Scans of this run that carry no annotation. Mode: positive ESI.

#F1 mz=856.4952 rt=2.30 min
357.1729 [100]
405.1435 [36]
854.4708 [24]
452.3410 [21]
484.2786 [21]
453.3440 [15]
753.4257 [15]
156.0786 [13]
358.1709 [13]
856.4836 [13]
243.1541 [12]
272.1150 [11]
270.1951 [11]
397.3063 [10]

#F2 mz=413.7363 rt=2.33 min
100.0830 [100]
397.2974 [44]
116.0437 [37]
182.0431 [29]
270.1931 [29]
345.1189 [28]
243.1543 [18]
137.1068 [17]
201.0997 [11]
99.0513 [11]
317.1196 [10]
136.0517 [9]
355.2563 [8]
183.0467 [7]

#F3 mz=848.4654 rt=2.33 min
848.4649 [100]
845.5265 [30]
846.5318 [15]
156.0790 [9]
694.3266 [9]
579.2588 [8]
444.1889 [4]
213.1399 [4]
695.3195 [3]
445.1953 [3]
580.2548 [3]
571.3116 [2]
333.2148 [2]
829.4789 [2]

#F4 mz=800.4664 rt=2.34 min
444.1921 [100]
156.0792 [73]
359.1341 [51]
430.1742 [42]
331.1378 [35]
100.0813 [34]
242.1586 [33]
557.2756 [32]
116.0440 [32]
213.1418 [31]
800.4671 [30]
182.0435 [26]
270.1928 [26]
445.1930 [26]

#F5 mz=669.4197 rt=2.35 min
669.4191 [100]
633.1625 [2]
635.1555 [2]

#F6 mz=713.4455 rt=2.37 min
713.4471 [100]
622.0238 [1]

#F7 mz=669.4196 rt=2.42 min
669.4202 [100]
633.1589 [16]
635.1547 [8]
634.1630 [6]
589.1725 [6]
590.1725 [2]
591.1725 [2]
391.0742 [2]
388.0881 [2]
622.0270 [2]
431.0730 [1]
387.0820 [1]
636.1560 [1]
592.1702 [1]

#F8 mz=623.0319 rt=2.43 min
623.0321 [100]
540.0044 [83]
477.9855 [31]
558.0154 [29]
475.9901 [21]
393.9635 [20]
455.9829 [19]
413.9707 [13]
331.9438 [12]
415.9667 [12]
541.0059 [10]
351.9509 [8]
289.9313 [6]
457.9782 [6]

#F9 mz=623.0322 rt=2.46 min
623.0309 [100]
540.0038 [91]
477.9854 [35]
558.0146 [31]
475.9897 [19]
393.9634 [19]
455.9835 [18]
413.9694 [12]
415.9653 [11]
331.9440 [11]
541.0078 [10]
351.9511 [7]
289.9307 [6]
457.9796 [5]

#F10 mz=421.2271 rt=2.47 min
421.2261 [100]
321.1335 [77]
146.9584 [48]
221.0369 [32]
114.0995 [14]
203.0258 [12]
322.1344 [12]
160.1107 [5]
222.0379 [4]
141.0627 [3]
239.0484 [3]

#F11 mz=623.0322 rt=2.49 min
623.0320 [100]
540.0042 [89]
477.9860 [36]
558.0157 [30]
393.9639 [21]
475.9896 [20]
455.9835 [18]
413.9704 [13]
415.9663 [13]
331.9445 [10]
541.0065 [10]
351.9501 [8]
289.9316 [6]
457.9805 [6]

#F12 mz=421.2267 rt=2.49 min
421.2251 [100]
321.1334 [71]
146.9580 [58]
221.0383 [32]
203.0241 [10]
322.1355 [9]
222.0438 [4]
141.0639 [4]
114.0990 [4]
164.9701 [3]
120.9384 [3]
419.1655 [1]

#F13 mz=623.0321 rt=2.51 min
623.0320 [100]
540.0045 [92]
477.9863 [37]
558.0153 [31]
393.9641 [22]
475.9896 [21]
455.9827 [19]
415.9663 [14]
413.9701 [13]
541.0066 [10]
331.9444 [10]
351.9516 [8]
289.9303 [6]
457.9786 [5]

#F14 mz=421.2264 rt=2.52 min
421.2264 [100]
321.1332 [61]
146.9578 [39]
221.0380 [27]
203.0265 [12]
322.1372 [8]
114.0999 [5]
164.9720 [3]
141.0637 [2]
147.9619 [2]
120.9399 [2]
222.0417 [2]
148.9907 [1]
323.1357 [1]

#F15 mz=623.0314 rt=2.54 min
623.0311 [100]
540.0037 [87]
477.9855 [34]
558.0154 [30]
393.9636 [21]
475.9893 [20]
455.9831 [18]
413.9711 [14]
415.9662 [13]
331.9432 [12]
541.0065 [10]
351.9509 [9]
289.9310 [6]
457.9786 [6]

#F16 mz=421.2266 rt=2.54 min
421.2265 [100]
321.1323 [85]
146.9581 [62]
221.0376 [34]
203.0252 [16]
322.1360 [12]
114.0998 [6]
141.0651 [5]
147.9623 [2]
182.0472 [2]
419.1777 [2]
222.0433 [2]
130.9780 [2]

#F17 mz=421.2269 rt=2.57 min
421.2259 [100]
321.1323 [72]
146.9585 [57]
221.0380 [43]
203.0259 [14]
322.1400 [12]
114.1010 [12]
186.0384 [7]
100.0837 [4]
141.0631 [3]
148.9957 [3]
116.0454 [2]
121.0358 [2]
130.9768 [2]

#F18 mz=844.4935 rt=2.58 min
448.1861 [100]
844.4952 [57]
575.2892 [50]
397.2989 [44]
156.0797 [42]
449.1872 [30]
462.1985 [28]
357.1728 [24]
182.0967 [22]
363.1280 [21]
576.2936 [18]
213.1418 [17]
270.1947 [16]
116.0432 [15]

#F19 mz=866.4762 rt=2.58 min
866.4749 [100]
864.4582 [10]
712.3365 [5]
713.3400 [5]
597.2720 [4]
761.4526 [3]
598.2778 [2]

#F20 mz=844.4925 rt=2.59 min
448.1860 [100]
844.4914 [46]
575.2900 [39]
156.0799 [35]
397.2997 [33]
449.1899 [21]
186.0379 [21]
363.1274 [20]
270.1934 [18]
182.0973 [17]
213.1418 [15]
398.3032 [12]
576.2892 [11]
116.0430 [11]

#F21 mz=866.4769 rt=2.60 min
866.4756 [100]
864.4598 [5]
712.3355 [4]
597.2748 [3]
713.3442 [2]
762.4440 [1]
421.2236 [1]
467.2307 [1]
714.3429 [1]

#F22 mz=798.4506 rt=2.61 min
270.1924 [100]
416.1600 [75]
359.1343 [50]
116.0444 [48]
501.2503 [34]
331.1394 [29]
529.2438 [26]
417.1567 [18]
271.1934 [17]
444.1928 [16]
182.0407 [15]
360.1371 [14]
502.2548 [14]
798.4539 [13]

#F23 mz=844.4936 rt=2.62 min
448.1856 [100]
397.2997 [50]
844.4930 [44]
575.2877 [41]
156.0794 [35]
449.1884 [30]
363.1278 [22]
213.1417 [21]
576.2938 [16]
186.0387 [14]
270.1929 [11]
182.0982 [11]
482.3562 [10]
128.0816 [10]

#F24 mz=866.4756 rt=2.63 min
866.4758 [100]
712.3359 [7]
597.2692 [6]
713.3328 [2]
864.4595 [2]
598.2695 [2]
421.2249 [1]
128.0811 [1]
470.1691 [1]
607.3191 [1]
714.3465 [1]
398.1414 [1]
448.1867 [1]

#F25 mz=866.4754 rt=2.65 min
866.4753 [100]
712.3391 [8]
597.2689 [4]
864.4634 [2]
713.3426 [2]
598.2773 [1]
710.3267 [1]
397.3013 [1]
714.3268 [1]

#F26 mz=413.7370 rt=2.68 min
86.0652 [100]
182.0433 [87]
116.0426 [73]
331.1379 [71]
121.0370 [42]
137.1080 [42]
229.1372 [38]
383.2848 [30]
359.1336 [28]
270.1914 [20]
126.9949 [18]
336.1896 [16]
332.1420 [13]
201.1039 [12]

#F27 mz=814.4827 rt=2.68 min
156.0790 [100]
444.1901 [76]
371.2815 [73]
571.2930 [60]
213.1423 [44]
359.1333 [40]
456.3386 [32]
814.4796 [29]
128.0810 [25]
244.1756 [24]
445.1930 [22]
182.0974 [22]
572.2930 [16]
270.1927 [15]

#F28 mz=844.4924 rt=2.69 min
448.1846 [100]
270.1920 [82]
359.1344 [59]
844.4940 [51]
575.2877 [49]
116.0433 [41]
397.3013 [40]
460.1855 [40]
442.1726 [39]
449.1883 [34]
156.0791 [33]
363.1292 [23]
213.1414 [20]
430.1764 [17]

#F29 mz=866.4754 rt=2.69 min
866.4759 [100]
864.4636 [12]
597.2725 [6]
712.3344 [5]
710.3206 [3]
156.0779 [2]
713.3500 [2]
761.4509 [2]
397.2971 [2]
579.2556 [1]
599.2697 [1]

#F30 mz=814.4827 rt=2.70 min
156.0791 [100]
371.2832 [66]
444.1899 [62]
213.1421 [46]
571.2938 [41]
359.1337 [32]
128.0812 [29]
814.4809 [28]
456.3388 [28]
182.0969 [25]
445.1920 [18]
244.1761 [18]
572.2972 [16]
372.2856 [14]

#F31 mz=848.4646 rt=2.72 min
848.4648 [100]
694.3275 [12]
448.1848 [6]
449.1858 [5]
845.5007 [5]
397.2977 [4]
156.0792 [4]
398.3027 [4]
695.3309 [4]
576.2936 [3]
575.2894 [3]
579.2619 [3]
213.1423 [3]
270.1950 [3]

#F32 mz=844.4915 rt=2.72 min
270.1928 [100]
359.1336 [90]
442.1747 [79]
460.1849 [64]
116.0436 [48]
448.1866 [37]
331.1369 [32]
121.0379 [28]
844.4932 [26]
842.4756 [24]
271.1964 [24]
430.1736 [23]
555.2642 [22]
360.1364 [21]

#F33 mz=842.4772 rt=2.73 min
270.1927 [100]
442.1744 [77]
359.1336 [76]
460.1841 [73]
116.0431 [45]
331.1367 [34]
555.2627 [24]
430.1735 [23]
842.4767 [22]
271.1964 [20]
443.1794 [19]
182.0430 [18]
121.0379 [16]
461.1892 [16]

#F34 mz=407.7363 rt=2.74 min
100.0825 [100]
182.0431 [75]
331.1372 [69]
137.1083 [57]
359.1341 [55]
121.0380 [33]
90.0238 [23]
371.2798 [18]
360.1373 [17]
182.0965 [17]
150.0679 [16]
332.1417 [16]
126.9960 [14]
329.2351 [13]

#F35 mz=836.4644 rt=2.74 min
836.4641 [100]
593.2753 [13]
834.4492 [10]
682.3253 [8]
359.1349 [5]
683.3323 [4]
594.2778 [4]
270.1929 [4]
442.1743 [3]
444.1896 [3]
116.0434 [3]
331.1395 [2]
460.1869 [2]
412.1613 [2]

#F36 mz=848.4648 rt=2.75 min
848.4650 [100]
694.3262 [17]
695.3278 [7]
270.1922 [3]
696.3297 [2]
579.2626 [2]
449.1865 [2]
333.1335 [2]
580.2621 [2]
845.4913 [2]
271.1927 [1]
361.1337 [1]
116.0437 [1]
448.1847 [1]

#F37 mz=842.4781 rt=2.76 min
270.1930 [100]
359.1337 [75]
442.1743 [68]
460.1850 [64]
116.0433 [42]
331.1383 [32]
430.1747 [23]
842.4769 [22]
555.2613 [22]
443.1769 [20]
121.0379 [19]
360.1371 [17]
461.1888 [17]
182.0434 [17]

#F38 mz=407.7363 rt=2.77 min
100.0827 [100]
182.0431 [78]
331.1366 [62]
359.1336 [47]
137.1077 [41]
121.0382 [29]
371.2832 [16]
90.0241 [15]
126.9949 [15]
244.1753 [13]
154.0450 [13]
182.0965 [11]
329.2327 [11]
150.0678 [10]

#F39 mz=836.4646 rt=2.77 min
836.4641 [100]
593.2756 [14]
834.4489 [13]
682.3264 [8]
594.2817 [5]
359.1344 [3]
683.3289 [3]
680.3099 [3]
270.1932 [3]
444.1909 [3]
412.1597 [2]
331.1376 [2]
595.2793 [2]
442.1761 [2]

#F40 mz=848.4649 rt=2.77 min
848.4644 [100]
694.3255 [16]
695.3292 [6]
579.2625 [4]
696.3287 [2]
116.0424 [2]
271.1963 [1]
444.1747 [1]
270.1910 [1]
448.1838 [1]
470.1644 [1]
580.2567 [1]
121.0385 [1]
361.1339 [1]

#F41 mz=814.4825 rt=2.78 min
156.0791 [100]
371.2823 [72]
444.1897 [71]
571.2933 [52]
213.1420 [48]
359.1337 [43]
814.4825 [34]
456.3380 [31]
128.0812 [31]
182.0970 [25]
244.1754 [22]
445.1923 [20]
572.2966 [19]
513.2755 [17]

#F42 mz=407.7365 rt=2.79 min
100.0829 [100]
182.0430 [68]
331.1378 [53]
137.1076 [42]
359.1341 [42]
121.0382 [31]
90.0244 [18]
182.0967 [15]
244.1761 [13]
371.2827 [13]
126.9948 [11]
360.1346 [11]
150.0682 [10]
175.0872 [10]

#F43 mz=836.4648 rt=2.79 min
836.4639 [100]
834.4481 [20]
593.2768 [14]
682.3263 [11]
680.3102 [5]
594.2785 [5]
683.3283 [3]
359.1334 [2]
444.1897 [2]
412.1601 [2]
681.3157 [2]
595.2772 [2]
270.1914 [2]
537.2493 [2]

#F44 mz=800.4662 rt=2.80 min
444.1898 [100]
359.1336 [46]
445.1931 [28]
244.1754 [26]
557.2770 [20]
800.4647 [15]
331.1371 [14]
442.3225 [12]
513.2756 [11]
360.1362 [10]
598.3292 [8]
182.0428 [8]
137.1077 [8]
558.2808 [8]

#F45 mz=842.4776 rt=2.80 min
270.1931 [100]
359.1342 [72]
442.1742 [64]
460.1848 [58]
116.0433 [42]
331.1367 [29]
839.4681 [26]
555.2637 [23]
842.4786 [21]
430.1743 [18]
271.1971 [17]
182.0430 [17]
121.0380 [16]
461.1917 [16]

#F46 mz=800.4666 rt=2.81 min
444.1902 [100]
359.1340 [47]
445.1933 [28]
244.1755 [27]
557.2780 [20]
331.1379 [15]
800.4657 [14]
137.1077 [11]
513.2755 [11]
442.3219 [11]
360.1364 [10]
182.0434 [10]
598.3299 [8]
558.2820 [8]

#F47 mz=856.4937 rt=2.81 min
397.2988 [100]
211.1262 [40]
442.1747 [29]
398.3027 [26]
270.1929 [25]
569.2775 [22]
183.1288 [17]
156.0792 [15]
243.1554 [14]
460.1847 [14]
359.1342 [14]
838.4827 [13]
121.0381 [12]
229.1381 [10]

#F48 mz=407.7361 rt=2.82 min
100.0827 [100]
182.0431 [87]
331.1371 [71]
359.1326 [52]
137.1078 [50]
90.0241 [29]
121.0382 [26]
150.0672 [17]
182.0966 [16]
371.2819 [15]
332.1397 [13]
244.1747 [11]
360.1341 [11]
126.9951 [11]

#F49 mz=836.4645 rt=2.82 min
836.4642 [100]
834.4500 [20]
593.2765 [13]
682.3267 [9]
594.2811 [5]
680.3112 [4]
683.3289 [3]
359.1331 [3]
444.1882 [2]
412.1623 [2]
270.1935 [2]
595.2806 [2]
571.2911 [2]
484.1820 [1]

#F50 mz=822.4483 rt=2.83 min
822.4489 [100]
199.1252 [39]
668.3104 [28]
557.2767 [15]
430.1739 [12]
359.1340 [11]
597.2714 [10]
669.3141 [9]
468.3391 [7]
270.1927 [6]
156.0791 [6]
444.1902 [5]
397.2998 [5]
331.1353 [5]

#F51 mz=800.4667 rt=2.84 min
444.1903 [100]
359.1337 [50]
445.1930 [27]
244.1753 [27]
557.2780 [19]
331.1381 [17]
800.4661 [14]
442.3223 [12]
513.2751 [11]
137.1076 [11]
360.1374 [10]
182.0434 [9]
598.3299 [8]
446.1907 [8]

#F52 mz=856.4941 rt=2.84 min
397.2994 [100]
211.1259 [40]
442.1751 [30]
270.1927 [27]
398.3019 [24]
569.2779 [23]
183.1291 [20]
156.0791 [17]
121.0379 [16]
243.1541 [15]
460.1853 [14]
359.1334 [12]
838.4816 [11]
199.1261 [11]

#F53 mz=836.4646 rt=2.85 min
836.4635 [100]
834.4486 [22]
593.2772 [13]
682.3258 [9]
680.3102 [5]
594.2778 [4]
683.3243 [3]
270.1918 [2]
359.1346 [2]
444.1889 [2]
681.3135 [2]
412.1614 [2]
595.2750 [1]
331.1384 [1]

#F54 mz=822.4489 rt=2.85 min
822.4479 [100]
199.1254 [51]
668.3090 [30]
430.1743 [18]
557.2787 [17]
359.1343 [14]
669.3139 [11]
597.2723 [10]
156.0795 [10]
270.1931 [9]
468.3396 [8]
397.2985 [8]
128.0811 [7]
513.2747 [6]

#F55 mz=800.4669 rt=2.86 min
444.1903 [100]
359.1339 [51]
445.1936 [26]
244.1754 [25]
557.2778 [19]
331.1376 [17]
800.4666 [14]
513.2753 [13]
442.3232 [12]
137.1078 [11]
360.1375 [11]
182.0432 [11]
598.3295 [7]
446.1903 [7]

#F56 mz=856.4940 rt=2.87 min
397.2992 [100]
211.1257 [39]
442.1737 [31]
270.1920 [27]
569.2783 [24]
398.3022 [23]
156.0789 [18]
183.1290 [16]
243.1550 [15]
460.1851 [14]
838.4843 [13]
199.1251 [12]
229.1385 [12]
121.0377 [11]

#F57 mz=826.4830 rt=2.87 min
199.1250 [100]
823.4510 [45]
557.2763 [29]
359.1338 [25]
430.1745 [21]
156.0794 [20]
824.4530 [19]
270.1935 [19]
468.3397 [16]
826.4797 [14]
383.2835 [13]
669.3141 [12]
397.3004 [12]
822.4508 [11]

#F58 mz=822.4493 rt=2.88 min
822.4486 [100]
199.1257 [34]
668.3098 [27]
557.2782 [15]
430.1730 [13]
597.2701 [10]
359.1337 [9]
669.3128 [9]
156.0795 [8]
468.3388 [8]
383.2829 [7]
444.1910 [7]
270.1947 [6]
397.2983 [6]

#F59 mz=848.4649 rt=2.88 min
848.4645 [100]
694.3267 [21]
695.3282 [8]
579.2584 [5]
696.3298 [4]
444.1878 [2]
470.1701 [2]
359.1322 [1]
580.2715 [1]
846.4384 [1]
270.1907 [1]
462.1827 [1]
597.2520 [1]
360.1313 [1]

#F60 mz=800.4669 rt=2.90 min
444.1901 [100]
359.1338 [44]
244.1753 [26]
445.1936 [25]
557.2783 [20]
331.1380 [14]
800.4678 [13]
442.3224 [12]
513.2751 [11]
137.1077 [9]
360.1363 [9]
182.0436 [8]
598.3304 [8]
446.1906 [8]

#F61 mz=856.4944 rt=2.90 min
397.2989 [100]
211.1263 [38]
442.1739 [29]
270.1929 [28]
398.3018 [28]
569.2786 [21]
183.1298 [17]
156.0788 [15]
121.0384 [15]
243.1547 [13]
460.1860 [13]
838.4818 [13]
359.1349 [12]
229.1382 [11]

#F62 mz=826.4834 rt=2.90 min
199.1247 [100]
823.4515 [94]
824.4517 [34]
557.2792 [33]
359.1354 [30]
430.1747 [27]
383.2830 [25]
669.3151 [24]
156.0797 [23]
444.1895 [18]
822.4483 [18]
270.1935 [18]
468.3366 [18]
668.3126 [16]

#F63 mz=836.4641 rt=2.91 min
834.4492 [100]
836.4611 [42]
680.3099 [20]
681.3129 [8]
395.2827 [5]
682.3263 [4]
156.0787 [3]
593.2804 [3]
444.1919 [3]
694.3281 [2]
359.1333 [2]
268.1746 [2]
571.2949 [2]
583.2534 [1]

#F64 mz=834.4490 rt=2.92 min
834.4491 [100]
680.3122 [18]
681.3121 [6]
682.3185 [3]
694.3241 [3]
395.2840 [2]
593.2774 [2]
583.2565 [2]
695.3378 [2]
268.1792 [2]
156.0805 [2]
444.1912 [1]
571.2913 [1]
213.1427 [1]

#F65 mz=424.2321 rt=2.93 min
356.2264 [100]
370.2429 [32]
358.2243 [25]
357.2298 [23]
120.0748 [20]
320.2491 [14]
392.2048 [10]
372.2399 [10]
371.2469 [7]
388.2539 [7]
394.2009 [7]
334.2640 [5]
424.2318 [5]
359.2251 [4]

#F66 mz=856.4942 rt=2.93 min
397.2993 [100]
211.1263 [35]
270.1929 [31]
398.3025 [27]
442.1750 [27]
156.0796 [23]
183.1292 [22]
569.2783 [20]
243.1555 [18]
359.1333 [18]
838.4792 [16]
460.1838 [16]
116.0435 [15]
121.0387 [14]

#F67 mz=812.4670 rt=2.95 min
444.1898 [100]
359.1341 [53]
270.1925 [44]
116.0433 [38]
445.1920 [27]
331.1376 [20]
256.1762 [18]
543.2614 [17]
430.1737 [14]
360.1365 [12]
182.0432 [12]
812.4659 [10]
271.1961 [9]
137.1081 [8]

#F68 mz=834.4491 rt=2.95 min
834.4495 [100]
680.3104 [12]
694.3235 [7]
681.3140 [6]
444.1916 [2]
268.1764 [2]
156.0788 [2]
395.2832 [2]
593.2811 [1]
682.3129 [1]
583.2565 [1]
695.3304 [1]
571.2997 [1]
537.2546 [1]

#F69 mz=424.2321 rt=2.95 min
356.2263 [100]
370.2426 [34]
358.2247 [25]
357.2296 [25]
320.2476 [15]
120.0758 [11]
388.2545 [11]
371.2448 [9]
392.2063 [8]
372.2399 [8]
394.2008 [6]
321.2540 [4]
424.2322 [4]
334.2640 [4]

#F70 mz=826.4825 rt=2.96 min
383.2840 [100]
444.1903 [71]
156.0791 [65]
571.2930 [42]
256.1764 [39]
359.1331 [29]
213.1424 [28]
384.2864 [24]
445.1930 [20]
826.4798 [20]
116.0433 [20]
128.0814 [15]
468.3389 [14]
243.1557 [13]

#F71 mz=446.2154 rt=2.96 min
410.2367 [100]
374.2591 [75]
412.2333 [38]
411.2402 [23]
375.2570 [14]
443.2986 [7]
413.2406 [5]
386.2396 [4]

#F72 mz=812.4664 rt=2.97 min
444.1898 [100]
359.1335 [59]
270.1929 [54]
116.0432 [42]
445.1934 [26]
543.2607 [21]
331.1373 [20]
430.1738 [18]
812.4661 [13]
256.1766 [13]
360.1367 [12]
182.0436 [12]
271.1973 [11]
446.1909 [9]

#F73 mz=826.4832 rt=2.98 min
383.2829 [100]
444.1897 [63]
156.0789 [54]
256.1761 [37]
571.2927 [33]
213.1418 [27]
359.1333 [26]
384.2860 [25]
826.4815 [21]
445.1936 [17]
116.0435 [17]
128.0812 [14]
572.2969 [13]
468.3384 [11]

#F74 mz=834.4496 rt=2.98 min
834.4499 [100]
680.3099 [16]
681.3145 [5]
694.3286 [4]
156.0791 [3]
268.1765 [3]
444.1909 [2]
395.2862 [2]
831.4941 [2]
832.4901 [2]
682.3118 [2]
571.2909 [2]
359.1348 [1]
213.1407 [1]

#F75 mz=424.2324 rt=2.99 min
356.2257 [100]
370.2429 [30]
358.2238 [30]
357.2285 [19]
120.0753 [13]
320.2475 [11]
372.2405 [11]
392.2051 [9]
394.2017 [7]
88.0441 [5]
371.2462 [5]
388.2511 [4]
424.2327 [4]
114.1006 [4]

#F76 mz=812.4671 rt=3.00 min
444.1902 [100]
359.1343 [63]
270.1927 [49]
116.0431 [37]
445.1936 [25]
331.1377 [21]
256.1764 [20]
430.1736 [16]
543.2604 [15]
360.1377 [13]
271.1947 [11]
182.0437 [11]
812.4656 [10]
137.1076 [7]

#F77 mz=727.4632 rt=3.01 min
727.4626 [100]
727.3092 [1]

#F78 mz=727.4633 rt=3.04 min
727.4625 [100]

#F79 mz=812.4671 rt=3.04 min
444.1906 [100]
359.1350 [77]
270.1934 [66]
116.0435 [55]
430.1744 [41]
256.1774 [29]
445.1942 [23]
133.0601 [22]
543.2617 [21]
812.4660 [20]
331.1368 [16]
360.1376 [15]
291.2186 [14]
182.0447 [12]

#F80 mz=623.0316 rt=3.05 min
623.0316 [100]
540.0035 [94]
477.9852 [36]
558.0146 [29]
475.9898 [21]
393.9635 [20]
455.9816 [17]
413.9702 [14]
415.9654 [12]
331.9439 [12]
541.0053 [11]
351.9507 [8]
289.9299 [6]
457.9802 [6]

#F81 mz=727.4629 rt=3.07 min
727.4626 [100]

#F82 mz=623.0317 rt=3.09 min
623.0314 [100]
540.0035 [85]
477.9844 [30]
558.0151 [27]
393.9630 [19]
475.9893 [18]
455.9822 [15]
413.9703 [12]
415.9662 [10]
331.9435 [9]
541.0058 [9]
351.9514 [7]
457.9778 [5]
289.9311 [5]

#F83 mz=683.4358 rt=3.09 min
683.4354 [100]
647.1721 [3]
649.1709 [2]
648.1734 [1]
597.3218 [1]

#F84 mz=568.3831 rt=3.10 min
178.1019 [100]
266.1609 [48]
476.3327 [47]
444.3050 [42]
161.0737 [31]
356.2492 [15]
477.3363 [14]
445.3087 [13]
179.1042 [12]
249.1333 [12]
179.0877 [11]
196.1142 [10]
267.1633 [8]
133.0755 [8]

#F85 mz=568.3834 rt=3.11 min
178.1019 [100]
266.1613 [45]
476.3327 [40]
161.0741 [37]
444.3054 [36]
356.2488 [17]
179.1040 [14]
477.3360 [12]
445.3091 [11]
179.0872 [10]
196.1143 [10]
249.1334 [9]
133.0761 [8]
267.1633 [8]

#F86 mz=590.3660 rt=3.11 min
590.3651 [100]
530.3426 [15]
531.3474 [5]
291.2189 [4]
133.0611 [4]
416.3065 [3]
442.2868 [3]
247.1901 [3]
460.2991 [3]
548.3525 [2]
89.0285 [2]
178.1019 [2]
306.1927 [2]
165.0697 [1]

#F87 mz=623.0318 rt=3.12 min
623.0323 [100]
540.0041 [85]
477.9857 [32]
558.0159 [28]
475.9899 [18]
393.9640 [18]
455.9817 [16]
413.9698 [12]
415.9665 [11]
541.0058 [9]
331.9446 [8]
351.9503 [6]
289.9305 [5]
457.9783 [5]

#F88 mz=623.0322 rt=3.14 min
623.0312 [100]
540.0038 [88]
477.9847 [31]
558.0148 [30]
475.9893 [18]
393.9632 [18]
455.9832 [15]
413.9709 [11]
415.9650 [10]
541.0059 [9]
331.9438 [9]
351.9508 [8]
289.9302 [6]
457.9778 [5]

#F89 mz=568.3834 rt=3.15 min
178.1021 [100]
476.3326 [49]
266.1615 [48]
444.3062 [43]
161.0736 [32]
356.2493 [16]
445.3089 [14]
477.3357 [14]
249.1327 [13]
179.0864 [10]
267.1639 [10]
196.1147 [10]
179.1052 [9]
133.0757 [8]

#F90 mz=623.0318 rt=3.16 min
623.0314 [100]
540.0042 [91]
477.9853 [31]
558.0147 [30]
393.9633 [21]
475.9900 [20]
455.9831 [17]
413.9707 [12]
415.9655 [11]
331.9435 [11]
541.0061 [10]
351.9509 [7]
289.9314 [6]
457.9787 [5]

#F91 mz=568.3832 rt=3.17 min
178.1021 [100]
476.3327 [55]
266.1613 [53]
444.3055 [46]
161.0740 [38]
356.2501 [19]
477.3344 [18]
179.0868 [14]
179.1048 [13]
445.3081 [13]
267.1640 [10]
249.1340 [10]
196.1139 [10]
374.2607 [9]

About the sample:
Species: Lyngbya sp.
Mass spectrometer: impact HD
Setting: Panama
Material: cyanobacterial biomass
Extract: dichloromethane-methanol (2:1)
Title: Moorena bouillonii extracts
MassIVE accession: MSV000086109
